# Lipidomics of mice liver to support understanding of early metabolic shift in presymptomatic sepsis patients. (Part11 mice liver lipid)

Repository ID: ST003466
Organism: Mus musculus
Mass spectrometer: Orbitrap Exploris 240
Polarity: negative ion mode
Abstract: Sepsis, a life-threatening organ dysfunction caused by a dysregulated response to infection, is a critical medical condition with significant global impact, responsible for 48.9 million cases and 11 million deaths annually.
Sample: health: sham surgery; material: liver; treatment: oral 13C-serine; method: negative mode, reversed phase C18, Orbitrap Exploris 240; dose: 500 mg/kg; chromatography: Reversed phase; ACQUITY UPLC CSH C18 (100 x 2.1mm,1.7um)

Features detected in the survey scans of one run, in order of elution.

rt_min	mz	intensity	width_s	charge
6.14	876.575	2.0e5	7	1
6.14	990.201	1.5e5	7	-
6.14	960.151	1.4e5	7	-
6.14	1003.091	1.3e5	7	-
6.14	963.191	1.3e5	7	-
6.14	859.534	1.2e5	5	-
6.14	1006.095	1.1e5	6	-
6.14	1002.088	1.0e5	9	-
6.14	356.923	9.2e4	10	-
6.14	1001.090	8.7e4	7	-
6.14	990.107	8.5e4	7	-
6.14	632.815	8.2e4	5	-
6.14	912.194	7.6e4	5	-
6.14	709.481	5.7e4	5	-
6.15	994.047	3.4e5	6	1
6.15	903.212	2.6e5	6	1
6.15	1018.083	2.3e5	7	-
6.15	297.047	2.2e5	7	-
6.15	224.028	2.1e5	6	-
6.15	922.181	1.9e5	7	-
6.15	203.082	1.8e5	7	-
6.15	1001.158	1.1e5	7	-
6.15	954.078	1.1e5	5	-
6.15	1020.081	1.1e5	7	-
6.15	1104.141	1.0e5	7	-
6.15	965.108	8.0e4	6	-
6.15	922.108	6.8e4	5	-
6.16	745.502	3.5e5	5	1
6.16	961.151	1.8e5	6	1
6.16	993.050	1.4e5	6	-
6.16	991.109	9.3e4	7	-
6.16	828.479	8.1e4	6	-
6.16	489.828	5.7e4	10	-
6.17	979.076	2.4e5	8	1
6.17	1015.165	2.3e5	8	1
6.17	863.563	7.6e4	10	-
6.17	706.820	6.5e4	7	-
6.25	223.840	6.5e4	30	-
6.26	263.889	8.7e4	24	-
6.27	808.037	2.2e5	7	1
6.27	742.155	1.3e5	6	1
6.27	808.513	9.2e4	7	1
6.28	810.035	2.4e5	7	1
6.28	771.146	1.9e5	4	1
6.28	769.148	8.2e4	5	-
6.28	849.122	7.9e4	6	1
6.28	768.188	7.8e4	5	-
6.28	246.965	6.8e4	13	-
6.28	868.048	6.6e4	5	-
6.29	771.518	2.1e5	11	1
6.29	611.132	2.0e5	5	1
6.29	911.530	1.4e5	7	1
6.29	565.281	1.2e5	10	1
6.29	1014.479	1.2e5	9	-
6.29	203.074	1.0e5	7	-
6.29	960.536	9.0e4	8	-
6.29	1222.451	8.7e4	8	1
6.29	203.082	8.6e4	9	-
6.29	1041.487	7.5e4	7	-
6.29	295.043	7.3e4	22	-
6.29	769.188	6.3e4	5	1
6.29	1144.433	6.2e4	7	1
6.30	521.083	2.9e5	5	1
6.30	878.522	2.5e5	8	1
6.30	828.094	2.1e5	5	1
6.30	203.087	2.1e5	8	-
6.30	952.506	1.2e5	8	1
6.30	933.127	1.2e5	10	-
6.30	753.541	9.1e4	6	-
6.30	1160.480	9.0e4	9	-
6.30	639.128	7.8e4	4	-
6.30	968.485	7.5e4	9	1
6.30	222.028	7.1e4	9	-
6.30	1030.459	6.7e4	9	1
6.30	936.477	6.6e4	5	-
6.30	972.491	5.9e4	7	1
6.30	300.003	5.9e4	12	-
6.31	748.492	3.3e5	6	1
6.31	817.157	2.5e5	5	1
6.31	254.957	1.7e5	18	-
6.31	843.549	1.7e5	8	1
6.31	1086.476	1.6e5	7	1
6.31	910.521	1.6e5	7	-
6.31	755.174	1.5e5	5	1
6.31	1154.463	1.5e5	8	1
6.31	306.937	1.4e5	13	-
6.31	201.071	1.2e5	7	-
6.31	308.907	1.1e5	78	-
6.31	978.507	1.1e5	7	1
6.31	465.247	9.9e4	10	-
6.31	535.288	7.9e4	9	-
6.31	1056.522	7.6e4	6	-
6.31	851.121	7.1e4	5	-
6.31	203.978	6.8e4	16	-
6.31	1046.495	6.7e4	7	-
6.31	936.126	6.4e4	5	-
6.31	300.013	5.8e4	9	-
6.31	259.816	5.8e4	22	-
6.32	812.544	2.5e5	8	1
6.32	252.997	2.4e5	12	-
